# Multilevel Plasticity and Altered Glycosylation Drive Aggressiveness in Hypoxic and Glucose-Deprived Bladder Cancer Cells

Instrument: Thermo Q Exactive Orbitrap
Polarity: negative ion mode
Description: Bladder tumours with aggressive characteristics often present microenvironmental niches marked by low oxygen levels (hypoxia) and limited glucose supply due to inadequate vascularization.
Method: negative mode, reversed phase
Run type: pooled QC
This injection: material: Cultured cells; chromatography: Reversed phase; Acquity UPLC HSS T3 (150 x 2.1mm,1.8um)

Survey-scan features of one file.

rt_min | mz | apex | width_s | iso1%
6.57 | 310.903 | 6.8e4 | 84 | -
6.57 | 162.850 | 6.6e4 | 13 | -
6.57 | 831.599 | 6.5e4 | 11 | -
6.57 | 240.933 | 6.3e4 | 11 | -
6.57 | 216.895 | 5.9e4 | 12 | -
6.57 | 315.805 | 5.6e4 | 11 | -
6.60 | 512.301 | 4.8e5 | 5 | -
6.60 | 498.264 | 4.2e5 | 5 | -
6.60 | 193.877 | 1.8e5 | 192 | -
6.60 | 112.991 | 7.7e4 | 18 | -
6.60 | 173.957 | 6.2e4 | 30 | -
6.62 | 433.013 | 5.2e5 | 7 | -
6.62 | 302.058 | 5.2e5 | 7 | -
6.62 | 304.072 | 4.9e5 | 7 | -
6.62 | 320.045 | 4.5e5 | 7 | -
6.62 | 271.105 | 3.9e5 | 7 | -
6.62 | 337.035 | 3.8e5 | 7 | -
6.62 | 417.041 | 3.4e5 | 8 | -
6.62 | 293.026 | 3.1e5 | 7 | -
6.62 | 353.037 | 3.0e5 | 7 | -
6.62 | 282.997 | 2.7e5 | 7 | -
6.62 | 277.053 | 2.6e5 | 7 | -
6.62 | 355.070 | 2.2e5 | 7 | -
6.62 | 312.013 | 2.0e5 | 5 | -
6.62 | 371.042 | 1.9e5 | 7 | -
6.62 | 450.003 | 1.6e5 | 7 | -
6.62 | 422.984 | 1.5e5 | 7 | -
6.62 | 401.063 | 1.5e5 | 7 | -
6.62 | 420.990 | 1.4e5 | 7 | -
6.62 | 482.995 | 1.4e5 | 8 | -
6.62 | 449.175 | 1.4e5 | 5 | -
6.62 | 271.192 | 1.3e5 | 5 | -
6.62 | 498.968 | 1.3e5 | 7 | -
6.62 | 434.031 | 1.3e5 | 9 | -
6.62 | 432.016 | 1.3e5 | 7 | -
6.62 | 168.875 | 1.1e5 | 29 | -
6.62 | 562.971 | 8.9e4 | 5 | -
6.62 | 187.868 | 6.5e4 | 12 | -
6.64 | 174.944 | 2.3e5 | 11 | -
6.64 | 187.848 | 2.2e5 | 11 | -
6.64 | 214.864 | 1.8e5 | 11 | -
6.64 | 189.844 | 1.4e5 | 29 | -
6.64 | 112.978 | 8.3e4 | 21 | -
6.64 | 146.955 | 8.2e4 | 25 | -
6.64 | 190.915 | 7.5e4 | 8 | -
6.64 | 160.830 | 7.3e4 | 21 | -
6.64 | 183.004 | 7.3e4 | 5 | -
6.64 | 162.827 | 6.8e4 | 17 | -
6.66 | 134.874 | 1.3e5 | 30 | -
6.66 | 194.956 | 6.1e4 | 12 | -
6.68 | 450.264 | 3.0e5 | 7 | -
6.68 | 293.177 | 2.8e5 | 7 | -
6.68 | 148.967 | 2.0e5 | 245 | -
6.68 | 295.156 | 1.7e5 | 5 | -
6.68 | 195.939 | 8.9e4 | 185 | -
6.68 | 178.920 | 7.4e4 | 109 | -
6.68 | 146.024 | 5.9e4 | 29 | -
6.71 | 190.935 | 6.2e4 | 34 | -
6.71 | 518.833 | 5.9e4 | 20 | -
6.71 | 316.870 | 5.5e4 | 11 | -
6.73 | 286.977 | 1.9e5 | 11 | -
6.73 | 215.165 | 1.2e5 | 12 | -
6.73 | 456.789 | 7.2e4 | 17 | -
6.73 | 171.888 | 7.2e4 | 142 | -
6.73 | 92.919 | 6.6e4 | 11 | -
6.73 | 764.557 | 5.3e4 | 13 | -
6.73 | 160.982 | 5.1e4 | 13 | -
6.75 | 538.317 | 4.0e5 | 9 | 30
6.75 | 213.150 | 1.6e5 | 7 | -
6.75 | 281.140 | 1.0e5 | 5 | -
6.75 | 274.892 | 9.9e4 | 278 | -
6.75 | 193.839 | 5.9e4 | 22 | -
6.75 | 403.833 | 5.2e4 | 12 | -
6.77 | 305.079 | 2.5e5 | 5 | -
6.77 | 249.150 | 2.3e5 | 7 | -
6.77 | 394.975 | 1.1e5 | 7 | -
6.77 | 467.836 | 8.0e4 | 38 | -
6.77 | 376.814 | 7.4e4 | 36 | -
6.77 | 276.897 | 6.6e4 | 32 | -
6.77 | 134.914 | 6.2e4 | 13 | -
6.79 | 148.949 | 3.2e5 | 402 | -
6.79 | 176.961 | 2.2e5 | 28 | -
6.79 | 387.860 | 1.2e5 | 54 | -
6.79 | 449.849 | 7.7e4 | 86 | -
6.79 | 289.796 | 6.9e4 | 9 | -
6.79 | 130.965 | 5.6e4 | 17 | -
6.82 | 235.973 | 7.0e4 | 122 | -
6.82 | 272.960 | 5.9e4 | 53 | -
6.82 | 281.856 | 5.6e4 | 26 | -
6.84 | 483.382 | 2.1e5 | 5 | -
6.84 | 278.854 | 6.2e4 | 13 | -
6.84 | 357.827 | 6.1e4 | 13 | -
6.84 | 308.886 | 5.8e4 | 41 | -
6.84 | 310.895 | 5.0e4 | 8 | -
6.86 | 443.278 | 1.8e5 | 5 | -
6.86 | 214.876 | 1.8e5 | 53 | -
6.86 | 351.186 | 8.8e4 | 21 | -
6.86 | 174.894 | 6.0e4 | 26 | -
6.88 | 176.969 | 8.1e4 | 191 | -
6.88 | 100.952 | 6.8e4 | 17 | -
